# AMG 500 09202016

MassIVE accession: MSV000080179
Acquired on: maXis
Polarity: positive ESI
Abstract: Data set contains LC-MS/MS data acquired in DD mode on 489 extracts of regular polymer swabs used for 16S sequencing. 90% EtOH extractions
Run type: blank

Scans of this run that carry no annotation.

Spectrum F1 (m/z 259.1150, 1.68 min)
TOP [> 60 %]: 259.1137
MID [5–25 %]: 95.0831, 183.0347, 199.1682
LOW [≤ 5 %]: 103.0730, 129.0891, 138.9941, 140.1166, 147.0655, 163.0250, 174.1550, 178.9592, 179.9710, 204.0304, 204.9401, 205.0333, 223.0183, 225.0537, 236.1350, 243.1549, 256.0848, 257.2398

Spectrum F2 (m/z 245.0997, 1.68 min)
TOP [> 60 %]: 245.0979
MID [5–25 %]: 105.0044, 109.1034, 111.0666, 123.0412, 123.1174, 129.0232, 129.0570, 145.0988, 149.0134, 154.9438, 158.9722, 161.0697, 181.0360, 188.9217, 188.9746, 191.0265, 217.9581, 220.9690, 227.2022, 235.0852, 237.1015

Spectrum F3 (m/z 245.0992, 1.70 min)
TOP [> 60 %]: 245.0989
MID [5–25 %]: 95.0865, 103.0185, 133.0839, 143.0250, 147.1192, 165.1596, 166.1682, 168.1426, 169.9649, 172.0040, 172.9594, 173.0584, 183.1730, 193.1854, 199.0877, 202.9820, 203.0379, 227.2013, 237.0985
LOW [≤ 5 %]: 136.9307, 155.0835

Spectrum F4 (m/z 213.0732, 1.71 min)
TOP [> 60 %]: 213.0733
HIGH [25–60 %]: 84.9600, 89.0609, 195.1231
MID [5–25 %]: 81.0716, 83.0854, 95.0515, 97.0643, 101.0203, 107.0718, 113.0574, 123.0395, 138.9866, 155.0620, 158.0048, 158.0285, 162.0130, 164.0148, 174.9888, 180.9834, 194.9419, 204.9428

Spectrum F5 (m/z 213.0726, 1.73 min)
TOP [> 60 %]: 213.0722
HIGH [25–60 %]: 84.9586, 143.9985, 162.0068, 195.1265
MID [5–25 %]: 81.0687, 89.0581, 109.0629, 116.9051, 130.0570, 131.9245, 151.0377, 161.0478, 168.9779, 170.9326, 177.1734, 178.1183, 181.9942, 188.0211, 193.9733, 194.9876, 196.1283

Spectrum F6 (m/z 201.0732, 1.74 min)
TOP [> 60 %]: 201.0739
MID [5–25 %]: 132.9740, 197.0048
LOW [≤ 5 %]: 99.0776, 114.0841, 116.0320, 116.9447, 118.9155, 121.1016, 122.1046, 132.9583, 136.9565, 137.1312, 138.1334, 146.9606, 153.1260, 159.1388, 170.0886, 174.9842, 177.1488, 186.9349, 191.0887

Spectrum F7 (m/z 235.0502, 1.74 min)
TOP [> 60 %]: 207.0533, 225.0664
HIGH [25–60 %]: 129.0502
MID [5–25 %]: 84.9581, 97.0643, 101.0599, 104.0732, 123.0255, 131.0695, 137.0148, 163.0321, 171.1373, 173.0906, 174.0522, 179.0239, 181.0415, 202.1025, 208.0644, 217.0724, 217.1091, 219.8717, 227.0490

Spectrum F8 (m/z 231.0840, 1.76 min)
TOP [> 60 %]: 231.0822
MID [5–25 %]: 99.0425, 121.0987, 146.9962, 163.0238, 174.9843, 177.1293, 178.9143, 179.8224, 180.0209, 184.9230, 191.0199, 195.1675, 196.0881, 201.9390, 203.0249, 205.0347, 213.0786, 213.8547, 215.0583, 221.0350, 221.0673

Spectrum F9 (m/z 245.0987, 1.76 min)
TOP [> 60 %]: 245.0971
HIGH [25–60 %]: 143.1825
MID [5–25 %]: 81.0703, 95.0811, 107.0894, 112.0516, 115.0711, 130.0287, 135.0041, 136.1202, 149.0101, 163.0127, 172.9241, 183.1770, 192.0077, 197.9741, 199.9831, 200.9517, 207.1776, 218.9645, 239.9533, 243.0524

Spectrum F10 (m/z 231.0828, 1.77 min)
TOP [> 60 %]: 231.0835
MID [5–25 %]: 85.0640, 109.0926, 111.0445, 116.0009, 128.0779, 129.0501, 132.9591, 149.0128, 152.9570, 153.0460, 158.0249, 161.0106, 171.1442, 179.0235, 179.9760, 197.1544, 207.9542, 209.0343, 211.2068, 214.2202, 220.9885

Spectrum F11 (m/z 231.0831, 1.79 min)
TOP [> 60 %]: 231.0838
MID [5–25 %]: 82.0763, 98.9748, 119.0841, 125.0137, 132.9812, 151.1093, 158.9723, 161.0070, 181.0417, 183.1706, 185.0383, 191.0228, 209.0337, 214.0885, 214.9702, 219.9343
LOW [≤ 5 %]: 87.0462, 174.0513, 177.0059, 190.0645, 195.0639

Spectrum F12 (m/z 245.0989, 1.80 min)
TOP [> 60 %]: 245.0991
MID [5–25 %]: 85.1015, 95.0841, 99.1159, 112.9884, 137.0077, 149.1287, 151.0044, 155.0253, 183.1741, 203.0312, 205.0112, 209.0139, 214.1671, 215.9466, 216.2325, 219.1600, 221.8900, 225.9125, 226.2290, 229.1264, 233.1493

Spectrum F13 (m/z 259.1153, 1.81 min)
TOP [> 60 %]: 259.1145
MID [5–25 %]: 113.0567, 127.0740, 161.1228, 167.0240, 168.0893, 174.9872, 208.9663, 242.1559, 247.1330, 253.0166
LOW [≤ 5 %]: 101.0586, 109.1008, 145.1025, 162.1400, 177.0409, 179.0637, 202.0514, 210.1425, 228.8909, 233.0626, 256.9020

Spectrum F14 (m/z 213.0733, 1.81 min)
TOP [> 60 %]: 213.0760
HIGH [25–60 %]: 162.0056, 195.1261
MID [5–25 %]: 81.0683, 89.0588, 129.0509, 133.0839, 139.1311, 140.9996, 143.9967, 162.0755, 168.1036, 169.0997, 174.9861, 177.0993, 178.1200, 181.0798, 184.0720, 184.9648, 194.1239, 197.1960

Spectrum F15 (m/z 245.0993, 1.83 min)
TOP [> 60 %]: 245.0980
MID [5–25 %]: 81.0676, 84.9983, 95.0844, 110.9729, 149.0135, 157.0139, 181.9468, 183.1696, 184.9314, 187.0266, 199.0583, 203.0315, 223.9041, 227.1957, 237.2417

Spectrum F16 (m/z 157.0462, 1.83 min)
TOP [> 60 %]: 125.0024
HIGH [25–60 %]: 157.0464
MID [5–25 %]: 83.0542, 97.0087, 117.0021, 132.9579, 139.0718, 139.1131, 142.0569, 142.9796, 150.9715
LOW [≤ 5 %]: 136.0369, 147.9081

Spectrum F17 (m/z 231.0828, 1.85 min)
TOP [> 60 %]: 231.0857
MID [5–25 %]: 83.0861, 89.0593, 95.0479, 102.9683, 120.9833, 137.0122, 143.0046, 149.0945, 155.0218, 158.9135, 161.0113, 164.9837, 170.9342, 175.0238, 179.0274, 184.9252, 193.0031, 194.9490, 205.0542, 212.9599, 219.9985

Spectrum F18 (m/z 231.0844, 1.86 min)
TOP [> 60 %]: 231.0851
MID [5–25 %]: 109.1016, 155.0202, 172.1571, 179.0265, 191.0201, 195.0137, 197.1858, 203.0225, 203.9369, 205.0410, 206.9818, 209.0294, 211.9241, 212.9434, 212.9703, 213.1399, 214.2121, 215.9750, 225.0362
LOW [≤ 5 %]: 171.1378, 181.9564

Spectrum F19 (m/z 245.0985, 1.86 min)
TOP [> 60 %]: 245.1009
MID [5–25 %]: 87.0433, 95.0902, 107.0869, 143.0473, 154.0729, 160.9923, 167.0606, 167.1402, 175.0786, 181.1206, 183.1747, 202.9363, 203.0365, 204.9375, 218.9599, 221.9951, 222.8607, 227.1952, 230.9993, 243.0891
LOW [≤ 5 %]: 155.1064

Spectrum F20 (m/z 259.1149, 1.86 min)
TOP [> 60 %]: 259.1133
MID [5–25 %]: 86.0576, 90.0606, 102.9701, 143.0775, 149.0643, 150.9683, 178.9483, 178.9633, 181.0044, 201.1859, 204.9502, 204.9973, 207.0186, 214.9022, 223.0429, 227.1963, 248.1025, 251.1198
LOW [≤ 5 %]: 107.0511, 142.9362, 234.9488

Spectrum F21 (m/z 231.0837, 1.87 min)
TOP [> 60 %]: 231.0850
MID [5–25 %]: 84.9580, 135.1178, 143.0957, 149.0092, 162.0127, 167.0823, 173.0804, 173.9820, 181.0367, 186.9325, 189.0535, 195.1383, 203.9341, 204.9468, 205.0033, 205.0263, 215.1322
LOW [≤ 5 %]: 164.1419, 174.9741

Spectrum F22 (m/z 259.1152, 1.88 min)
TOP [> 60 %]: 259.1163
MID [5–25 %]: 89.0630, 103.9728, 111.0858, 119.0965, 121.1009, 122.1008, 123.1182, 127.0767, 149.0108, 152.1548, 160.1464, 161.1362, 181.0016, 183.1707, 185.1332, 196.9566, 209.0619, 229.0723, 232.9921, 237.1095, 251.1033

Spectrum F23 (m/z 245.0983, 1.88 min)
TOP [> 60 %]: 245.0978
MID [5–25 %]: 91.0539, 100.1196, 129.0506, 132.9576, 133.1008, 149.0108, 165.0065, 165.9925, 167.0297, 180.9174, 183.0630, 184.1805, 186.9570, 199.0585, 203.0297, 209.1057, 216.9800, 221.0276, 222.9842, 229.2212, 235.0833

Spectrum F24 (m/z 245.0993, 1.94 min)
TOP [> 60 %]: 245.0974
MID [5–25 %]: 85.0649, 101.0967, 113.0517, 123.1190, 149.9621, 161.0249, 162.9914, 165.1597, 172.9547, 183.1752, 184.1577, 184.9490, 190.9654, 201.8612, 207.0116, 215.9846, 221.0381, 221.1147, 227.0175, 232.1429, 237.0614

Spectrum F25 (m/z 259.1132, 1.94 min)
TOP [> 60 %]: 259.1153
MID [5–25 %]: 83.0837, 85.1002, 89.0591, 113.0582, 143.0813, 149.0145, 156.1540, 164.9055, 167.0207, 190.9704, 192.9794, 203.0339, 206.9719, 212.1957, 213.0758, 222.9419, 236.8908
LOW [≤ 5 %]: 124.0677, 164.9865, 215.0541, 243.1901

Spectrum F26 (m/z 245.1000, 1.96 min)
TOP [> 60 %]: 245.0988
MID [5–25 %]: 81.0704, 87.0402, 109.1045, 111.0744, 125.9627, 133.1068, 150.9626, 153.0260, 159.1224, 159.9686, 167.1497, 172.9319, 177.0922, 178.9960, 183.1712, 191.0202, 196.9596, 204.0423, 221.9865, 241.0124
LOW [≤ 5 %]: 201.0463

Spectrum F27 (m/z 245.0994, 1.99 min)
TOP [> 60 %]: 245.0994
MID [5–25 %]: 95.0846, 115.0727, 125.0171, 125.0606, 167.1455, 183.1694, 184.1718, 186.0329, 203.9831, 218.0487, 221.0733, 243.0942
LOW [≤ 5 %]: 87.0458, 156.0916, 173.9940, 190.9583, 221.0046, 229.1403

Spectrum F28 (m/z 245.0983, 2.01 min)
TOP [> 60 %]: 245.1009
MID [5–25 %]: 83.0844, 84.0880, 98.9757, 134.9728, 135.0548, 149.9855, 151.9796, 155.1033, 163.1405, 167.0479, 171.0008, 174.0020, 183.1756, 191.0299, 200.9950, 206.9906, 218.9378, 226.2134, 227.9457, 237.0965, 243.1839

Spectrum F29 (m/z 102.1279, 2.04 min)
TOP [> 60 %]: 102.1292
MID [5–25 %]: 84.9594, 97.0292
LOW [≤ 5 %]: 100.0256

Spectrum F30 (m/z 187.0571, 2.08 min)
TOP [> 60 %]: 187.0574
HIGH [25–60 %]: 181.9526
MID [5–25 %]: 75.0280, 84.9638, 110.0300, 113.0387, 113.0581, 113.9665, 118.9667, 122.1003, 136.9561, 137.0133, 142.0842, 151.0303, 159.9661, 160.0379, 165.0062, 170.0751, 177.9757
LOW [≤ 5 %]: 110.9730, 119.0002, 181.1327

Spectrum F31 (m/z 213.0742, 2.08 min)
TOP [> 60 %]: 213.0732
HIGH [25–60 %]: 81.0697, 195.1220
MID [5–25 %]: 83.0176, 84.9555, 85.0668, 89.0610, 93.0671, 95.0891, 97.0993, 99.0028, 102.9731, 126.9537, 133.0877, 153.1340, 157.1042, 162.0124, 165.1214, 170.9637, 188.1118, 196.1000, 196.1304

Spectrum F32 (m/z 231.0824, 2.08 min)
TOP [> 60 %]: 231.0838
MID [5–25 %]: 84.9578, 100.9683, 103.0763, 113.0987, 143.0030, 159.1209, 170.9645, 171.1446, 176.9331, 178.9756, 179.0527, 185.0717, 191.0257, 194.9927, 195.1406, 202.0485, 203.9464, 204.0562, 209.0305, 213.9502, 214.0883

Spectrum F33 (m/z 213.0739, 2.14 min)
TOP [> 60 %]: 213.0744
HIGH [25–60 %]: 162.0092, 195.1240
MID [5–25 %]: 89.0581, 97.0648, 102.9686, 113.9652, 121.0320, 133.0841, 135.1113, 138.9879, 153.0047, 160.9425, 167.0156, 167.9456, 170.9124, 176.9866, 178.1689, 188.9811, 195.1703, 200.9326, 204.9410

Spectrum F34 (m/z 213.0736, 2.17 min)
TOP [> 60 %]: 213.0721
HIGH [25–60 %]: 158.0254, 162.0052, 195.1269
MID [5–25 %]: 84.9558, 100.0455, 102.9701, 133.0775, 138.9920, 143.9961, 151.0084, 155.0225, 173.1519, 176.9828, 191.0200, 196.1431, 204.9744, 209.0882

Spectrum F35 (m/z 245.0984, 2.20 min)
TOP [> 60 %]: 245.0992
MID [5–25 %]: 83.0868, 85.0973, 95.0827, 143.9989, 149.0531, 153.1283, 172.0746, 174.9938, 218.0247
LOW [≤ 5 %]: 129.0665, 171.9918, 174.9610, 207.1364

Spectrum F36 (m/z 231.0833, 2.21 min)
TOP [> 60 %]: 231.0818
MID [5–25 %]: 115.0718, 118.9982, 127.0352, 128.9448, 131.9742, 163.9828, 177.1283, 195.1399, 197.1923, 203.9091, 205.0369, 208.1004, 223.0501
LOW [≤ 5 %]: 210.9599

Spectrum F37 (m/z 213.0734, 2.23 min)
TOP [> 60 %]: 213.0722
HIGH [25–60 %]: 89.0580, 162.0072, 195.1252
MID [5–25 %]: 84.9577, 93.0696, 99.0769, 101.0956, 112.0491, 119.0830, 125.1361, 133.0901, 135.0303, 151.1465, 171.0714, 172.9499, 177.1101, 188.1054, 201.1169, 202.9284, 203.8765, 207.0054

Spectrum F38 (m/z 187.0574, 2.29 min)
TOP [> 60 %]: 187.0575
MID [5–25 %]: 77.0215, 79.0583, 83.0853, 88.0774, 97.9601, 99.0438, 102.9693, 104.8662, 106.9061, 113.9647, 123.0816, 131.9644, 145.0743, 145.1037, 151.1023, 153.9562, 159.9667, 163.0250, 164.1183, 181.9519

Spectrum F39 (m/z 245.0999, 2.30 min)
TOP [> 60 %]: 245.0985
MID [5–25 %]: 88.0479, 90.9509, 101.0246, 114.0656, 176.9821, 183.1752, 217.0297, 222.9478, 227.0142, 227.2016, 235.1081
LOW [≤ 5 %]: 97.9888

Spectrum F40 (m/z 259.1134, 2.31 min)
TOP [> 60 %]: 259.1140
MID [5–25 %]: 77.0058, 89.0575, 95.0864, 131.1069, 149.1331, 184.1740, 185.0218, 190.0607, 203.9390, 214.1562, 218.9155, 226.9738, 234.8980, 236.8822, 249.0247, 254.9574

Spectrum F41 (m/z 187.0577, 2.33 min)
TOP [> 60 %]: 187.0552
MID [5–25 %]: 79.0512, 82.0735, 97.1002, 105.0420, 113.0569, 118.9409, 132.0636, 134.9971, 144.0032, 145.1035, 151.1110, 151.1491, 158.0602, 159.9723, 165.1156, 173.9881, 176.0701, 180.9370, 180.9985, 181.1227, 182.1251

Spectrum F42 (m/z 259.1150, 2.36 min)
TOP [> 60 %]: 259.1139
MID [5–25 %]: 99.0023, 133.0973, 134.0860, 143.0846, 155.0573, 163.9972, 170.9658, 183.0366, 185.0300, 201.1052, 213.0781, 230.0215, 241.1528, 257.2487
LOW [≤ 5 %]: 257.1913

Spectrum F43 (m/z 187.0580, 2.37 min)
TOP [> 60 %]: 187.0574
MID [5–25 %]: 81.0687, 111.0406, 132.9625, 138.0680, 141.9780, 146.9570, 147.0550, 149.0117, 153.0877, 153.9524, 154.9634, 159.0195, 159.9685, 164.1139, 167.0223, 169.0916, 177.0471, 181.0138, 181.1232, 181.9492, 183.0244

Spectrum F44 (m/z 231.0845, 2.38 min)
TOP [> 60 %]: 231.0846
MID [5–25 %]: 187.0465, 223.0480
LOW [≤ 5 %]: 87.0434, 109.1016, 121.0276, 124.9888, 134.9463, 135.0137, 139.0192, 147.0234, 150.9905, 159.1152, 161.0083, 170.1158, 173.0978, 179.0066, 202.0802, 209.9653, 229.0200

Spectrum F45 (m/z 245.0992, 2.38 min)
TOP [> 60 %]: 245.1007
MID [5–25 %]: 81.0672, 93.0671, 95.0874, 102.9706, 152.0892, 154.9142, 155.0631, 171.1055, 183.1736, 191.0170, 194.9488, 203.8824, 224.1496, 228.2087
LOW [≤ 5 %]: 87.0447

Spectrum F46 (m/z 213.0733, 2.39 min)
TOP [> 60 %]: 213.0734
HIGH [25–60 %]: 195.1216
MID [5–25 %]: 81.0688, 84.9610, 107.0891, 133.0884, 158.0256
LOW [≤ 5 %]: 93.0650, 107.0687, 108.9691, 112.0526, 115.0745, 125.9831, 126.0340, 162.0062, 177.1110, 177.1282, 177.1725, 194.9372, 197.0248, 202.0931, 209.0297

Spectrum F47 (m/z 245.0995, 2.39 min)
TOP [> 60 %]: 245.0978
MID [5–25 %]: 95.0880, 107.0714, 114.0658, 121.0687, 135.0790, 149.9778, 152.9616, 178.9686, 179.0026, 181.1224, 184.9258, 187.0760, 203.0247, 209.1113, 224.9463, 228.1971, 243.0882
LOW [≤ 5 %]: 95.0403, 110.1060, 201.0444

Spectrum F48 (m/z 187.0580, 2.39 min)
TOP [> 60 %]: 187.0596
MID [5–25 %]: 84.9616, 93.0341, 121.1021, 123.9387, 125.0907, 129.0523, 151.0056, 154.9674, 169.1216, 171.1009, 173.9838
LOW [≤ 5 %]: 79.0527

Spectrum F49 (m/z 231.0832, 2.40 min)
TOP [> 60 %]: 231.0846
MID [5–25 %]: 97.1043, 103.0804, 113.0211, 114.9765, 127.1096, 191.0169
LOW [≤ 5 %]: 77.0059, 99.0236, 115.0217, 134.9937, 136.8954, 161.0118, 167.1031, 168.9442, 181.0149, 218.0908, 225.9472, 227.9622, 229.1005

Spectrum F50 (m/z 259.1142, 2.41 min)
TOP [> 60 %]: 259.1132
MID [5–25 %]: 86.1042, 87.0420, 118.0353, 191.0009, 195.0168, 202.9957, 203.0240, 208.0294, 231.0152, 257.0930
LOW [≤ 5 %]: 113.0614, 121.0975, 159.1147, 168.0879, 178.9970, 204.8824, 223.0969

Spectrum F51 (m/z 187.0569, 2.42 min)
TOP [> 60 %]: 187.0579
MID [5–25 %]: 81.0704, 98.0582, 127.1133, 132.9725, 137.9826, 142.9626, 147.9313, 159.0281, 162.9072, 163.9653, 164.9842, 172.0398, 179.0889, 182.9212
LOW [≤ 5 %]: 152.0541

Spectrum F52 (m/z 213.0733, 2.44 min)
TOP [> 60 %]: 213.0738
HIGH [25–60 %]: 195.1250
MID [5–25 %]: 89.0610, 90.9036, 120.9829, 122.9490, 124.9560, 130.0511, 133.0882, 139.0719, 144.0960, 154.0216, 154.9420, 163.0299, 168.9258, 174.9888, 185.0933, 193.0994, 194.9587, 196.1300, 203.0486
LOW [≤ 5 %]: 143.9946

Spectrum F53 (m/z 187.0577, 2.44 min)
TOP [> 60 %]: 187.0573
MID [5–25 %]: 81.0703, 93.0709, 117.9715, 119.0120, 128.9473, 145.0516, 163.1132, 176.9826, 181.9496, 182.1241, 182.9153, 183.0586, 185.0558

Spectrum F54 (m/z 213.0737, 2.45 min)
TOP [> 60 %]: 213.0761
HIGH [25–60 %]: 133.0832, 195.1233
MID [5–25 %]: 120.9792, 141.0010, 143.9948, 149.9418, 162.0202, 178.1161, 183.9060, 188.1066, 190.9989, 196.1230

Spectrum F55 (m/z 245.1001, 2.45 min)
TOP [> 60 %]: 245.0996
MID [5–25 %]: 137.0582, 161.0101, 172.0803, 183.1781, 198.9940, 204.9825, 224.8960
LOW [≤ 5 %]: 79.0511, 129.0680, 173.9917, 211.2091, 225.0169, 227.1274, 229.0090

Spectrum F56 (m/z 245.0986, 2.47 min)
TOP [> 60 %]: 245.0996
MID [5–25 %]: 101.9778, 109.1013, 129.0546, 136.9350, 180.9755, 188.9738, 189.1150, 203.0305, 204.0180, 220.1439, 227.1978
LOW [≤ 5 %]: 82.0619, 135.0382, 137.0954, 165.1298, 183.1718, 196.9154

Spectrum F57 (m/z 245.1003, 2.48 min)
TOP [> 60 %]: 245.1007
MID [5–25 %]: 105.0655, 131.9511, 142.8640, 167.0249, 178.0062, 183.1747, 190.9538, 193.1219, 201.0058, 203.0310, 210.1194, 220.9461, 221.0155, 228.1691, 231.2460, 232.1487, 243.0825
LOW [≤ 5 %]: 166.1699, 175.0258, 184.9635, 221.0594

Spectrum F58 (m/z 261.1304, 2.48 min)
TOP [> 60 %]: 261.1290
MID [5–25 %]: 79.0555, 81.0711, 85.1015, 102.1290, 131.0387, 133.0145, 147.1136, 167.1540, 173.0044, 183.0891, 193.0825, 199.1658, 207.1374, 224.0583
LOW [≤ 5 %]: 138.9868, 149.0100, 234.9336, 234.9671

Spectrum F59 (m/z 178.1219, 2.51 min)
TOP [> 60 %]: 178.1239
MID [5–25 %]: 89.0607, 91.0726, 115.0739, 117.0973, 119.0490, 124.9998, 135.9245, 140.9470, 143.9771, 151.0957, 155.9749, 172.9515, 174.0329, 176.0493
LOW [≤ 5 %]: 97.9690, 149.0127, 158.9583

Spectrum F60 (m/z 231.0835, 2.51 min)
TOP [> 60 %]: 231.0844
LOW [≤ 5 %]: 88.0476, 95.0692, 161.0113, 171.1333, 173.0777, 175.0354, 183.0132, 184.9241, 186.0858, 186.9928, 187.1889, 196.1248, 204.8908, 208.9773, 213.1468, 220.8843, 229.0687
